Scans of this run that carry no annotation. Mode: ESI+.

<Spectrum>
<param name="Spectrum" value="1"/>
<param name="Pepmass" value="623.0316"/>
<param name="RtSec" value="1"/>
<m_z>289.9306 331.9435 351.9511 393.9638 413.9708 415.9666 455.9834 457.9774 475.9898 477.9847 540.0040 541.0065 558.0148 623.0314</m_z>
<h>636 914 733 1863 1201 1096 1734 502 1858 3012 8477 908 2795 10000</h>
</Spectrum>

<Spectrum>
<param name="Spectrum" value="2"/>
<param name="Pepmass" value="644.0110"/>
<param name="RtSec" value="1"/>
<m_z>224.9287 414.8405 455.9907 539.9988 582.0135 602.0278 603.0204 604.0266 622.0243 637.9692 644.0120</m_z>
<h>515 522 472 945 802 3435 716 645 480 737 10000</h>
</Spectrum>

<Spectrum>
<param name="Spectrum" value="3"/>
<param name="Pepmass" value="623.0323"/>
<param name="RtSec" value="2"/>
<m_z>289.9303 331.9418 351.9502 393.9630 413.9694 415.9653 455.9825 457.9792 475.9891 477.9850 540.0039 541.0056 558.0152 623.0316</m_z>
<h>458 880 742 1642 1157 1148 1523 510 1586 3210 7843 913 2479 10000</h>
</Spectrum>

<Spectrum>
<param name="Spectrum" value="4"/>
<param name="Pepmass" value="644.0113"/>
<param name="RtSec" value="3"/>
<m_z>99.9631 582.0146 602.0253 603.0231 622.0295 639.9631 644.0094</m_z>
<h>383 474 4155 668 770 587 10000</h>
</Spectrum>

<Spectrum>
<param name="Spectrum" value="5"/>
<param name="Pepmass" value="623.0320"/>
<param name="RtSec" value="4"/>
<m_z>289.9298 331.9435 351.9510 393.9633 413.9694 415.9651 455.9826 457.9785 475.9887 477.9850 540.0038 541.0056 558.0157 623.0317</m_z>
<h>527 1018 782 1837 1228 1191 1480 526 1819 3158 8561 987 2752 10000</h>
</Spectrum>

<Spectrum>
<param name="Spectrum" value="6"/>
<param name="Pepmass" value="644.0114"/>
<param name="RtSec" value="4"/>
<m_z>310.0637 331.9383 371.9631 373.9460 539.9943 582.0231 602.0248 603.0204 622.0291 644.0107</m_z>
<h>422 578 515 509 503 435 3167 646 615 10000</h>
</Spectrum>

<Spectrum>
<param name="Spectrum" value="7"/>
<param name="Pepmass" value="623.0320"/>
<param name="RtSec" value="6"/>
<m_z>289.9294 331.9431 351.9508 393.9629 413.9704 415.9666 455.9828 457.9788 475.9892 477.9858 540.0037 541.0069 558.0148 623.0319</m_z>
<h>519 926 881 1770 1109 1100 1570 480 1546 3446 9077 1015 2803 10000</h>
</Spectrum>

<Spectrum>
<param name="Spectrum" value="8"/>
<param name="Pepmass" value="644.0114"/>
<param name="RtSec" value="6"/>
<m_z>360.8494 369.8289 517.9991 538.0017 582.0174 602.0192 603.0186 622.0221 644.0098</m_z>
<h>461 440 637 792 582 4617 487 576 10000</h>
</Spectrum>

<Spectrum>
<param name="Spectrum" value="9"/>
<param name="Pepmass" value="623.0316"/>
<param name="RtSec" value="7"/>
<m_z>289.9300 331.9437 351.9495 393.9630 413.9706 415.9655 455.9824 457.9798 475.9884 477.9850 540.0040 541.0065 558.0156 623.0319</m_z>
<h>569 945 613 1963 1278 1167 1846 519 2042 3442 8458 922 2821 10000</h>
</Spectrum>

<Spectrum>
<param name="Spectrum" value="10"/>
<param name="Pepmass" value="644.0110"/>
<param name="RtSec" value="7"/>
<m_z>250.9250 330.1289 352.8477 468.8036 517.9984 540.0064 582.0092 602.0206 603.0265 622.0250 644.0101</m_z>
<h>370 345 380 355 583 497 795 5444 365 745 10000</h>
</Spectrum>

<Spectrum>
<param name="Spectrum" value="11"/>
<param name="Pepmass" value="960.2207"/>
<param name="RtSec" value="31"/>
<m_z>339.1823 340.1889 341.1996 357.1963 622.0322 623.0231 644.0111 645.0150</m_z>
<h>5542 1093 2064 678 623 400 10000 1523</h>
</Spectrum>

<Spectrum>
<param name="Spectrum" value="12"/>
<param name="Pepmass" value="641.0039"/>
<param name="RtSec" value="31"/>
<m_z>415.7332 540.0003 602.0212 603.0300 622.0267 637.9663 641.0038</m_z>
<h>1011 1481 10000 1890 2479 963 2949</h>
</Spectrum>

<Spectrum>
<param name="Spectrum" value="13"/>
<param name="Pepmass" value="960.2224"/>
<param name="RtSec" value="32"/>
<m_z>90.9437 339.1826 340.1866 341.2007 357.1935 358.1990 644.0110 645.0131</m_z>
<h>474 6655 1530 2593 1038 451 10000 1971</h>
</Spectrum>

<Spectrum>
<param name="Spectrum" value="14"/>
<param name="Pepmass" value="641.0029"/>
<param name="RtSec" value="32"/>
<m_z>325.1996 337.9910 366.8797 540.0019 582.0223 602.0200 603.0372 604.0163 622.0244 640.9992</m_z>
<h>2081 1205 850 1168 1142 10000 2524 837 2081 2817</h>
</Spectrum>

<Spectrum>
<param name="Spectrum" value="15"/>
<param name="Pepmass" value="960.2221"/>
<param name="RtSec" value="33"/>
<m_z>226.9377 339.1833 340.1835 341.1963 342.2012 344.2174 357.1969 358.1946 622.0233 644.0103 645.0099</m_z>
<h>891 6147 2224 3914 885 688 1240 475 470 10000 1863</h>
</Spectrum>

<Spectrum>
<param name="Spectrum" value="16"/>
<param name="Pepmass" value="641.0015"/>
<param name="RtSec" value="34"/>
<m_z>522.7686 522.9346 557.0673 582.0222 602.0239 603.0156 604.0393 622.0220 623.0257 625.1274</m_z>
<h>808 831 797 741 10000 3613 920 2301 775 752</h>
</Spectrum>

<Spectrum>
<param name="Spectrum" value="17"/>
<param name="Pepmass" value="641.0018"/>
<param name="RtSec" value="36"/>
<m_z>305.2298 437.8382 518.0015 582.0164 602.0210 603.0284 622.0245 637.9608 640.9979</m_z>
<h>695 818 839 726 10000 1033 1790 798 1370</h>
</Spectrum>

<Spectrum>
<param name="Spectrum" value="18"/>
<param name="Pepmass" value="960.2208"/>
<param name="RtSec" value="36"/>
<m_z>339.1841 340.1877 341.1987 342.2014 357.1957 622.0232 644.0122 645.0133</m_z>
<h>4438 693 2257 702 444 803 10000 1598</h>
</Spectrum>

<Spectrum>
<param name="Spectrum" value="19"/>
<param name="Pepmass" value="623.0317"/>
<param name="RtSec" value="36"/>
<m_z>289.9311 331.9431 351.9502 393.9632 413.9708 415.9664 455.9825 457.9805 475.9890 477.9854 540.0036 541.0073 558.0149 623.0317</m_z>
<h>532 915 659 1850 1216 1093 1641 491 1795 2703 7892 894 2736 10000</h>
</Spectrum>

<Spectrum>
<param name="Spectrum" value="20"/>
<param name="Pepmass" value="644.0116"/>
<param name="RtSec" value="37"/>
<m_z>267.8672 502.3445 517.9988 539.9991 582.0090 602.0251 603.0225 637.9662 644.0095</m_z>
<h>428 454 624 813 1115 4878 416 510 10000</h>
</Spectrum>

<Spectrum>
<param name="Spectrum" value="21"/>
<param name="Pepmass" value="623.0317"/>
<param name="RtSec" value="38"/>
<m_z>289.9300 331.9429 351.9500 393.9630 413.9703 415.9655 455.9822 457.9796 475.9887 477.9850 540.0037 541.0059 558.0142 623.0320</m_z>
<h>563 980 654 1893 1223 1122 1659 440 1889 3320 8257 1035 2692 10000</h>
</Spectrum>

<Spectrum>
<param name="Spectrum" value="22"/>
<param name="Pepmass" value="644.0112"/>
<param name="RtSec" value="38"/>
<m_z>405.9965 435.9859 519.9899 536.2622 540.0009 582.0082 602.0234 603.0208 622.0296 639.9780 644.0116</m_z>
<h>430 369 519 363 1240 592 4009 480 843 547 10000</h>
</Spectrum>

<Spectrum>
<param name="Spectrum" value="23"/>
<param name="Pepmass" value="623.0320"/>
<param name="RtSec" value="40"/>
<m_z>289.9299 331.9424 351.9511 393.9631 413.9703 415.9648 455.9829 457.9780 475.9893 477.9851 540.0037 541.0064 558.0156 623.0319</m_z>
<h>619 842 757 2088 1389 1171 1769 581 1953 3383 8852 1083 3072 10000</h>
</Spectrum>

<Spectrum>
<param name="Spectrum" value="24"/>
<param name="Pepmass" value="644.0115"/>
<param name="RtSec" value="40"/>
<m_z>479.9849 518.0020 583.0173 602.0231 603.0363 604.0274 622.0202 639.9669 644.0127</m_z>
<h>372 1032 485 6074 570 553 1190 395 10000</h>
</Spectrum>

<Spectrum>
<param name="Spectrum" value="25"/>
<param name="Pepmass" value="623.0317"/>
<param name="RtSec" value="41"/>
<m_z>289.9306 331.9435 351.9498 393.9638 413.9700 415.9662 455.9832 457.9793 475.9898 477.9854 540.0042 541.0057 558.0137 623.0319</m_z>
<h>589 973 783 1844 1247 1203 1572 592 1809 3135 8647 847 2817 10000</h>
</Spectrum>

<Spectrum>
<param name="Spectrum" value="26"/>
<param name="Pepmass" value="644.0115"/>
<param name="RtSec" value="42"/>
<m_z>304.8989 393.9640 455.9805 460.7614 538.0181 582.0185 599.4736 602.0244 603.0255 622.0308 637.9801 644.0148</m_z>
<h>409 438 614 403 397 836 415 5103 1403 462 906 10000</h>
</Spectrum>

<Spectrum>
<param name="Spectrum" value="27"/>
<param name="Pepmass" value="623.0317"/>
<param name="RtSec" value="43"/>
<m_z>289.9312 331.9427 351.9510 393.9633 413.9710 415.9657 455.9823 457.9783 475.9893 477.9848 540.0037 541.0070 558.0153 623.0322</m_z>
<h>495 822 634 1750 1029 1104 1689 439 1697 3107 8120 910 2647 10000</h>
</Spectrum>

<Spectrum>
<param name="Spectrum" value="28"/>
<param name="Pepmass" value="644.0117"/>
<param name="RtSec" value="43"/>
<m_z>287.9326 292.0664 582.0088 602.0250 603.0208 622.0289 640.9962 644.0123</m_z>
<h>500 363 642 4763 863 1263 405 10000</h>
</Spectrum>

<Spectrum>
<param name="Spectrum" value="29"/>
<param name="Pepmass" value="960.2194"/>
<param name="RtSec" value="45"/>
<m_z>339.1819 340.1883 341.1994 357.1951 622.0242 644.0105 645.0121</m_z>
<h>4768 2156 2461 920 851 10000 879</h>
</Spectrum>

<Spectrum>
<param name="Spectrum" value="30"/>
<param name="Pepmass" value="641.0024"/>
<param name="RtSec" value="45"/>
<m_z>288.9125 315.9069 325.2010 341.0031 602.0238 603.0283 622.0261</m_z>
<h>845 938 868 926 10000 1320 1111</h>
</Spectrum>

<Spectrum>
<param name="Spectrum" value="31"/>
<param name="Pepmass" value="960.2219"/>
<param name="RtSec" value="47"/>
<m_z>339.1811 340.1915 341.2022 357.1939 622.0271 644.0108 645.0112</m_z>
<h>3989 1104 2054 490 814 10000 1360</h>
</Spectrum>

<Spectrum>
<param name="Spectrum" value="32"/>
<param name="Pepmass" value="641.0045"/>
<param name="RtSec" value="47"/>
<m_z>226.9311 339.1819 450.8186 453.8253 484.8537 517.9929 582.0273 602.0231 603.0103 622.0242 637.9751</m_z>
<h>875 735 686 765 775 1034 1053 10000 745 1004 825</h>
</Spectrum>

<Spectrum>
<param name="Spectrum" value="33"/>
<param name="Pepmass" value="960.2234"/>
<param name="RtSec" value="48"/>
<m_z>337.1662 339.1815 340.1897 341.1986 342.1990 357.1920 622.0260 644.0139 645.0158</m_z>
<h>565 3542 2115 1501 1263 879 605 10000 1851</h>
</Spectrum>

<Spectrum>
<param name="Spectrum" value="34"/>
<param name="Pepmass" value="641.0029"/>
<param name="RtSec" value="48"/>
<m_z>297.9853 310.8813 339.1812 354.8860 562.0040 602.0250 603.0247 622.0327 637.9619 641.0092</m_z>
<h>641 641 601 601 536 10000 877 1852 886 536</h>
</Spectrum>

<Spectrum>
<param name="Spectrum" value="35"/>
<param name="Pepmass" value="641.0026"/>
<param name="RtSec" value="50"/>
<m_z>206.9094 326.1150 339.1988 448.8297 537.7607 562.0132 582.0035 602.0228 603.0246 604.0172 622.0401</m_z>
<h>871 629 602 718 709 646 1041 10000 1293 808 1724</h>
</Spectrum>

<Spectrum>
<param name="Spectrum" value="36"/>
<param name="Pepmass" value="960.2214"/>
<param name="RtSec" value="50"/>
<m_z>339.1829 340.1896 341.2001 342.1991 343.2114 622.0389 644.0107 645.0124</m_z>
<h>5566 1213 1642 933 466 1045 10000 2034</h>
</Spectrum>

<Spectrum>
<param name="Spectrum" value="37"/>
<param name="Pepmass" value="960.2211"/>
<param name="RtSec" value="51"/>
<m_z>339.1828 340.1884 341.1968 342.2021 357.1971 358.1929 622.0295 623.0246 644.0099 645.0082 646.0187</m_z>
<h>5898 1740 3494 911 1085 405 694 588 10000 829 617</h>
</Spectrum>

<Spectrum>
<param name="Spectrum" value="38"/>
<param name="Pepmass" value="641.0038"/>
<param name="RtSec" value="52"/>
<m_z>297.9783 338.9229 453.8218 516.8020 540.0023 582.0455 601.9564 602.0212 603.0270 622.0333 641.0020</m_z>
<h>1089 663 693 822 812 1010 792 10000 1970 1525 1099</h>
</Spectrum>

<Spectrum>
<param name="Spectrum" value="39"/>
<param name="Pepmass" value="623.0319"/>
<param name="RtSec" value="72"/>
<m_z>289.9306 331.9431 351.9510 393.9640 413.9702 415.9662 455.9828 457.9790 475.9898 477.9856 540.0040 541.0047 558.0151 623.0316</m_z>
<h>557 1002 787 1738 1339 1191 1570 715 2100 3417 8765 855 3067 10000</h>
</Spectrum>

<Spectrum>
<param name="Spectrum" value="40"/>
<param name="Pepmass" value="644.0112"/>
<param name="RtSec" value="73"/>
<m_z>90.9434 264.8926 419.4414 538.0125 539.9960 602.0257 603.0276 617.9664 622.0344 637.9810 644.0103</m_z>
<h>521 446 452 427 490 5161 930 496 628 704 10000</h>
</Spectrum>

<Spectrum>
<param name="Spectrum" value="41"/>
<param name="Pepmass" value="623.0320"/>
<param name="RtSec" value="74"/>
<m_z>289.9294 331.9438 351.9510 393.9636 413.9703 415.9661 455.9825 457.9801 475.9896 477.9850 540.0041 541.0058 558.0151 623.0315</m_z>
<h>570 1119 705 1837 1236 1172 1657 525 1865 3366 8229 940 2934 10000</h>
</Spectrum>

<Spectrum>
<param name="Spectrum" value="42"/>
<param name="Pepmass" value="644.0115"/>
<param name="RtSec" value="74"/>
<m_z>393.9712 406.8398 582.0278 602.0197 603.0156 622.0328 644.0104</m_z>
<h>386 398 637 3748 386 1385 10000</h>
</Spectrum>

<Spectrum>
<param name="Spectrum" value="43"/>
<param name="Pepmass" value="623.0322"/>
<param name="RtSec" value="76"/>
<m_z>289.9300 331.9434 351.9500 393.9631 413.9695 415.9659 455.9817 457.9784 475.9890 477.9852 540.0042 541.0070 558.0150 623.0320</m_z>
<h>436 868 822 1685 1011 1021 1525 471 1650 3135 7916 893 2591 10000</h>
</Spectrum>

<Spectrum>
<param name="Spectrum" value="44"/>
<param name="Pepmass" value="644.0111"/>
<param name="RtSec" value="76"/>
<m_z>336.8673 393.9655 540.0114 542.0105 582.0126 602.0228 603.0270 622.0297 644.0125</m_z>
<h>618 609 692 692 667 7852 1730 1112 10000</h>
</Spectrum>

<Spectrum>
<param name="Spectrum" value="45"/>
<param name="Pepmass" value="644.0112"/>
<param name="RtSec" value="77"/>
<m_z>455.9799 519.9948 562.0070 576.7543 582.0175 602.0190 603.0515 622.0236 638.0066 644.0101</m_z>
<h>470 521 586 507 709 6079 499 745 608 10000</h>
</Spectrum>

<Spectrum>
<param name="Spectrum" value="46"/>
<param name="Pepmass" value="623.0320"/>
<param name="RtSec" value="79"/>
<m_z>289.9308 331.9428 351.9496 393.9630 413.9702 415.9664 455.9828 457.9799 475.9891 477.9857 540.0037 541.0059 558.0147 623.0314</m_z>
<h>452 808 647 1610 1043 1071 1406 455 1672 2927 7806 765 2566 10000</h>
</Spectrum>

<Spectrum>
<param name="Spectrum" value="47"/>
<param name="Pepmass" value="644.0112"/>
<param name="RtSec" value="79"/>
<m_z>385.7924 538.0087 539.9954 541.9996 543.0078 582.0259 602.0200 603.0261 622.0253 644.0108</m_z>
<h>479 479 864 711 493 682 5718 965 1313 10000</h>
</Spectrum>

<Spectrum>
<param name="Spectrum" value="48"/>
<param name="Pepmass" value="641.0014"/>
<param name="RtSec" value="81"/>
<m_z>307.9513 498.7692 518.0035 602.0275 603.0237 622.0286 641.0009</m_z>
<h>714 735 806 10000 2397 1500 1306</h>
</Spectrum>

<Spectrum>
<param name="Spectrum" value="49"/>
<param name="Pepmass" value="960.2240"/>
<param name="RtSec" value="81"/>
<m_z>339.1814 340.1842 341.1986 343.2085 344.2103 357.1930 622.0244 644.0137 645.0143</m_z>
<h>3523 1478 2192 454 485 885 894 10000 1779</h>
</Spectrum>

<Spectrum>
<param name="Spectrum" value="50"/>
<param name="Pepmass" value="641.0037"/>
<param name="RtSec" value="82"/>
<m_z>434.8641 602.0186 603.0223 604.0430 617.9672 622.0325 641.0031</m_z>
<h>592 10000 1272 915 1489 645 1855</h>
</Spectrum>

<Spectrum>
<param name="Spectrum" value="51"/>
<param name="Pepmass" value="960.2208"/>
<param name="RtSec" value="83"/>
<m_z>339.1824 340.1889 341.1997 357.1956 622.0341 644.0113 645.0140</m_z>
<h>5049 1072 1547 1260 557 10000 1004</h>
</Spectrum>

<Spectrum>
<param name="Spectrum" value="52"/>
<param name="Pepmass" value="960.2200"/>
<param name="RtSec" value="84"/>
<m_z>339.1831 340.1825 341.1990 342.2029 357.1922 622.0260 644.0089 645.0193 646.0224</m_z>
<h>6470 807 2399 457 930 832 10000 1353 550</h>
</Spectrum>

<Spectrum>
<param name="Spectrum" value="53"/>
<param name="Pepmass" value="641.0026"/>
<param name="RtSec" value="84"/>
<m_z>304.8945 518.0002 568.9216 602.0237 622.0411</m_z>
<h>861 2008 861 10000 2544</h>
</Spectrum>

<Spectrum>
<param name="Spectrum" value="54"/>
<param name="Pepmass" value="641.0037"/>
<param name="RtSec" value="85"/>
<m_z>277.0392 402.8303 520.8751 540.0007 582.0168 602.0209 603.0294 622.0350 641.0065</m_z>
<h>714 936 667 695 704 10000 1047 2057 630</h>
</Spectrum>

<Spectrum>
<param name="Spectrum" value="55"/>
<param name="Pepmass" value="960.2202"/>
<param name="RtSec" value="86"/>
<m_z>337.1822 339.1825 340.1862 341.1990 342.1955 343.2160 357.1955 358.1967 622.0294 624.0446 644.0125 645.0156 744.6880</m_z>
<h>423 8320 1312 2786 821 790 1306 529 1182 466 10000 2046 417</h>
</Spectrum>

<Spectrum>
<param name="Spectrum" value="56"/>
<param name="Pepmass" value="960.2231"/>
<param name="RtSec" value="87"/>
<m_z>339.1830 340.1850 341.2006 342.1974 343.2142 357.1936 644.0105 645.0203</m_z>
<h>5190 592 2311 709 463 1027 10000 1268</h>
</Spectrum>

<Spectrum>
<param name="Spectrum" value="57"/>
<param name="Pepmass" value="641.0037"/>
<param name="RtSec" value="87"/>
<m_z>441.9352 446.8714 540.0059 582.0182 602.0234 603.0269 622.0284 641.0076</m_z>
<h>797 858 1183 1305 10000 3599 2150 1293</h>
</Spectrum>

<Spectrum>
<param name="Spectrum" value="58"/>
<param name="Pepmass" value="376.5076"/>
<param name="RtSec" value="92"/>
<m_z>130.9750 148.9881 166.9985 206.9062 271.8672 286.8450 330.9181 339.1846 374.1949</m_z>
<h>10000 8423 2456 3088 3298 3438 2737 5791 3298</h>
</Spectrum>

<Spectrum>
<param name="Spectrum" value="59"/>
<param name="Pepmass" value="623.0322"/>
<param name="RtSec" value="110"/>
<m_z>289.9294 331.9438 351.9505 393.9639 413.9706 415.9666 455.9833 457.9760 475.9902 477.9854 540.0045 541.0067 558.0156 623.0317</m_z>
<h>519 934 663 1748 1386 1157 1624 501 1834 3158 8232 977 2803 10000</h>
</Spectrum>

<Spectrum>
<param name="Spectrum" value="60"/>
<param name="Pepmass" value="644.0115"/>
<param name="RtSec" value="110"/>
<m_z>288.9095 325.1990 327.2214 520.0021 539.9916 582.0311 602.0228 603.0190 622.0270 644.0115</m_z>
<h>323 385 292 323 292 606 4285 804 676 10000</h>
</Spectrum>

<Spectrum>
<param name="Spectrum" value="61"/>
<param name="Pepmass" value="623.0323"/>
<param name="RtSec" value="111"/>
<m_z>289.9308 331.9427 351.9507 393.9635 413.9699 415.9670 455.9827 457.9789 475.9897 477.9861 540.0038 541.0054 558.0151 623.0314</m_z>
<h>581 879 674 1862 1163 1078 1658 495 1878 3208 8498 873 2655 10000</h>
</Spectrum>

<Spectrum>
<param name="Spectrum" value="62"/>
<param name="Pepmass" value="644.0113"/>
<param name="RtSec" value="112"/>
<m_z>435.8438 518.0070 582.0179 602.0177 603.0301 638.9692 644.0145</m_z>
<h>413 435 527 3928 489 370 10000</h>
</Spectrum>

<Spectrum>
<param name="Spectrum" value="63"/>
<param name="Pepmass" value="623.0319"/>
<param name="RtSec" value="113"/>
<m_z>289.9308 331.9433 351.9510 393.9630 413.9695 415.9667 455.9820 457.9772 475.9894 477.9848 540.0035 541.0073 558.0162 623.0316</m_z>
<h>721 1040 725 2010 1194 1095 1946 505 1869 3169 8999 1034 2642 10000</h>
</Spectrum>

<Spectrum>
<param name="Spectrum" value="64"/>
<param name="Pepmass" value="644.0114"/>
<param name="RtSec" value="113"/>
<m_z>331.9347 355.1742 450.8144 455.9758 538.0206 561.9996 582.0294 602.0203 603.0307 617.9732 622.0256 644.0101</m_z>
<h>515 641 523 508 677 1002 825 7251 1090 825 942 10000</h>
</Spectrum>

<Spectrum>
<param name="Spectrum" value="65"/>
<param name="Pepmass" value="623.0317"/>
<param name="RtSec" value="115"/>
<m_z>289.9305 331.9426 351.9500 393.9634 413.9710 415.9661 455.9825 457.9792 475.9883 477.9847 540.0037 541.0076 558.0146 623.0314</m_z>
<h>515 959 712 2010 1181 1227 1753 607 1874 3386 8851 988 2723 10000</h>
</Spectrum>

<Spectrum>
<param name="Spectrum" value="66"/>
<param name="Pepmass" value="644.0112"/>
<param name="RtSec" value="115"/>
<m_z>274.9048 517.9921 562.0126 582.0143 602.0223 603.0201 622.0345 644.0110</m_z>
<h>369 938 921 1317 4360 782 1111 10000</h>
</Spectrum>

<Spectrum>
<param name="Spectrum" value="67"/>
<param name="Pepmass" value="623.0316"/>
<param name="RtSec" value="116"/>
<m_z>289.9308 331.9428 351.9513 393.9633 413.9708 415.9660 455.9823 457.9801 475.9903 477.9854 540.0037 541.0067 558.0154 623.0317</m_z>
<h>686 988 638 1872 1258 1131 1709 506 1761 3058 8942 978 2756 10000</h>
</Spectrum>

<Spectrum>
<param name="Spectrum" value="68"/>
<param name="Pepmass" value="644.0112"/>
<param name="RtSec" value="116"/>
<m_z>328.1875 371.9728 441.8231 455.9950 488.8369 538.0022 540.0031 582.0383 602.0231 603.0203 608.5961 622.0285 644.0078</m_z>
<h>351 415 331 341 351 341 390 454 4297 632 395 741 10000</h>
</Spectrum>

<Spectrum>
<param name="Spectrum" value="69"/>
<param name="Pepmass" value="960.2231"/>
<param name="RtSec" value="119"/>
<m_z>337.1698 339.1819 340.1867 341.1979 343.2041 357.1935 622.0319 644.0120 645.0168</m_z>
<h>632 5684 1409 3582 697 1163 1053 10000 1815</h>
</Spectrum>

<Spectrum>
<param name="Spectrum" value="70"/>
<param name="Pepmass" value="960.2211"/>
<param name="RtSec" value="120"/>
<m_z>339.1837 340.1904 341.1989 357.1949 358.2089 622.0308 644.0109 645.0148</m_z>
<h>4663 938 1350 619 517 500 10000 1620</h>
</Spectrum>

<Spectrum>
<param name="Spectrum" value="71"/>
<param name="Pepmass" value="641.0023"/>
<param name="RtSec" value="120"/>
<m_z>489.9224 583.0051 602.0229 603.0303 604.0242 623.0359 641.0001</m_z>
<h>933 779 10000 1570 1361 768 2480</h>
</Spectrum>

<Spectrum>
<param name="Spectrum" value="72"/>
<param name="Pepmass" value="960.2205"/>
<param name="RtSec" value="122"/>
<m_z>339.1827 340.1856 341.1970 343.2223 357.1938 622.0201 644.0095 645.0142</m_z>
<h>4824 1219 2318 406 1477 508 10000 1270</h>
</Spectrum>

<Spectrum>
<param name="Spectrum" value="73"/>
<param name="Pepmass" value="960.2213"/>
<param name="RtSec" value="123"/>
<m_z>339.1841 340.1847 341.1985 357.1956 622.0232 644.0081 645.0130</m_z>
<h>7505 1903 2761 2244 1260 10000 1238</h>
</Spectrum>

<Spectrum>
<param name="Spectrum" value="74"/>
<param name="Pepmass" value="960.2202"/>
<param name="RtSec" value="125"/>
<m_z>288.9042 337.1661 339.1837 340.1875 341.2004 342.2045 343.2137 357.1940 644.0131 645.0163 646.0423</m_z>
<h>439 505 7046 1804 2515 450 522 800 10000 1521 627</h>
</Spectrum>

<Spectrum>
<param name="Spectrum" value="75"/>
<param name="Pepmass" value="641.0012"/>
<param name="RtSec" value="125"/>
<m_z>325.2170 327.2283 469.0184 469.8267 602.0208 603.0245 622.0342 641.0046</m_z>
<h>1488 958 845 858 10000 1816 1311 1791</h>
</Spectrum>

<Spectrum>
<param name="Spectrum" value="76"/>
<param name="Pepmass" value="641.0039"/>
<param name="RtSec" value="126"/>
<m_z>323.1784 440.0617 517.9993 540.0161 562.0131 564.8176 602.0222 603.0300 622.0366 641.0027</m_z>
<h>912 875 1103 1141 887 849 10000 1698 2700 1610</h>
</Spectrum>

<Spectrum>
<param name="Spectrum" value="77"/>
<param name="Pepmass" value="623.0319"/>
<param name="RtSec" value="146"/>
<m_z>289.9302 331.9440 351.9505 393.9624 413.9704 415.9645 455.9827 457.9791 475.9899 477.9845 540.0043 541.0072 558.0151 623.0322</m_z>
<h>522 784 736 1700 1175 1164 1906 653 1909 3271 8734 1027 2853 10000</h>
</Spectrum>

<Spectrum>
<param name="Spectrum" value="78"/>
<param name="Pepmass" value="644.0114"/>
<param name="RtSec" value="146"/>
<m_z>297.1860 325.2018 336.8765 364.9322 461.8506 524.9471 562.0068 582.0245 602.0215 603.0240 639.9705 644.0117</m_z>
<h>353 371 335 335 390 312 413 435 3420 679 408 10000</h>
</Spectrum>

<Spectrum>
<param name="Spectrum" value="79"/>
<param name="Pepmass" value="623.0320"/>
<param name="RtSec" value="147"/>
<m_z>289.9306 331.9432 351.9500 393.9643 413.9701 415.9662 455.9838 457.9781 475.9889 477.9850 540.0035 541.0066 558.0142 623.0322</m_z>
<h>487 1031 678 1827 1261 934 1524 454 1825 3322 8242 874 2903 10000</h>
</Spectrum>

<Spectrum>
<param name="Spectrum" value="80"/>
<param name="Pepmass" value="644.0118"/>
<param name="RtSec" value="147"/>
<m_z>452.3909 602.0216 603.0349 619.9603 622.0189 639.9727 644.0118</m_z>
<h>343 3169 692 323 1209 413 10000</h>
</Spectrum>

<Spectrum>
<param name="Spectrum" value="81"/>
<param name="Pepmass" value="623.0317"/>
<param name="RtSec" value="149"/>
<m_z>289.9302 331.9428 351.9507 393.9635 413.9707 415.9660 455.9822 457.9788 475.9896 477.9848 540.0038 541.0070 558.0158 623.0314</m_z>
<h>692 1028 770 1835 1102 1230 1563 594 1859 3267 8218 913 2765 10000</h>
</Spectrum>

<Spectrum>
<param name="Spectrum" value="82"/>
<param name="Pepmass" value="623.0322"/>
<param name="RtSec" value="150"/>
<m_z>289.9292 331.9427 351.9505 393.9633 413.9706 415.9650 455.9828 457.9796 475.9904 477.9861 540.0034 541.0059 558.0143 623.0319</m_z>
<h>551 966 663 1690 1193 1022 1449 463 1690 3240 8065 1014 2581 10000</h>
</Spectrum>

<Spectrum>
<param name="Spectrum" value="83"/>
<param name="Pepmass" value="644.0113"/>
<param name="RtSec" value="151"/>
<m_z>158.9389 370.8207 458.8861 529.3850 537.9984 542.0140 582.0168 602.0202 603.0237 637.9708 644.0144</m_z>
<h>540 476 456 673 750 511 1030 6011 638 533 10000</h>
</Spectrum>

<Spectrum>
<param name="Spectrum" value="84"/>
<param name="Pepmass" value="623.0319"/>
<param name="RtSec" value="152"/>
<m_z>289.9296 331.9437 351.9510 393.9628 413.9689 415.9652 455.9824 457.9786 475.9887 477.9854 540.0038 541.0067 558.0140 623.0314</m_z>
<h>535 1050 621 1733 1236 1177 1594 496 1896 3493 8449 814 2883 10000</h>
</Spectrum>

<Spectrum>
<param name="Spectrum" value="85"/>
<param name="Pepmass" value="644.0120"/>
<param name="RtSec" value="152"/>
<m_z>297.9695 482.8784 538.0214 602.0253 603.0220 622.0225 644.0104</m_z>
<h>435 483 435 2766 553 447 10000</h>
</Spectrum>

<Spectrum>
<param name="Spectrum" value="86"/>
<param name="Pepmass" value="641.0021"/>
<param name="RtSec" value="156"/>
<m_z>90.9449 272.9335 288.9077 366.8796 514.7733 540.0034 602.0148 603.0194 622.0356 641.0033</m_z>
<h>1776 1564 1332 1409 1873 1312 10000 3186 2201 2781</h>
</Spectrum>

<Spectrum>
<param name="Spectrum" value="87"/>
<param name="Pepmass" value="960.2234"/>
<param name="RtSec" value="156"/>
<m_z>158.9402 226.9370 339.1838 340.1838 341.1996 342.2028 343.2128 357.1939 644.0115 645.0073</m_z>
<h>616 449 6294 1953 3225 485 823 1257 10000 1757</h>
</Spectrum>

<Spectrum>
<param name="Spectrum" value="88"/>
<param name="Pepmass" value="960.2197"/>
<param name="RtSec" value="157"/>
<m_z>226.9292 339.1833 340.1870 341.1979 357.1905 622.0344 644.0129 645.0089</m_z>
<h>735 6045 786 2466 750 628 10000 1194</h>
</Spectrum>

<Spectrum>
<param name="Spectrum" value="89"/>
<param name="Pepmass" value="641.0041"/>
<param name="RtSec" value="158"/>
<m_z>396.9270 436.9059 517.2729 519.9008 541.9943 582.0121 602.0242 603.0196 622.0416</m_z>
<h>920 881 958 945 843 1431 10000 1622 1124</h>
</Spectrum>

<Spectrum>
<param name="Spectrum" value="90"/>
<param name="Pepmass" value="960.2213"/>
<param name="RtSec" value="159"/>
<m_z>339.1837 340.1870 341.1969 357.1996 622.0241 644.0116 645.0135</m_z>
<h>4084 945 1764 629 651 10000 1425</h>
</Spectrum>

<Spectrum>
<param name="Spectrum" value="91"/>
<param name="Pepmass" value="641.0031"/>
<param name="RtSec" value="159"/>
<m_z>366.8643 602.0229 603.0295 622.0225 641.0027</m_z>
<h>1350 10000 1552 2571 1407</h>
</Spectrum>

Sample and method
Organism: Cyanobacteria
MS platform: maXis
Method: C18 reversed phase, ESI, maXis Q-TOF
Title: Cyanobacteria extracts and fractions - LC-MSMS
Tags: Cyanobacteria
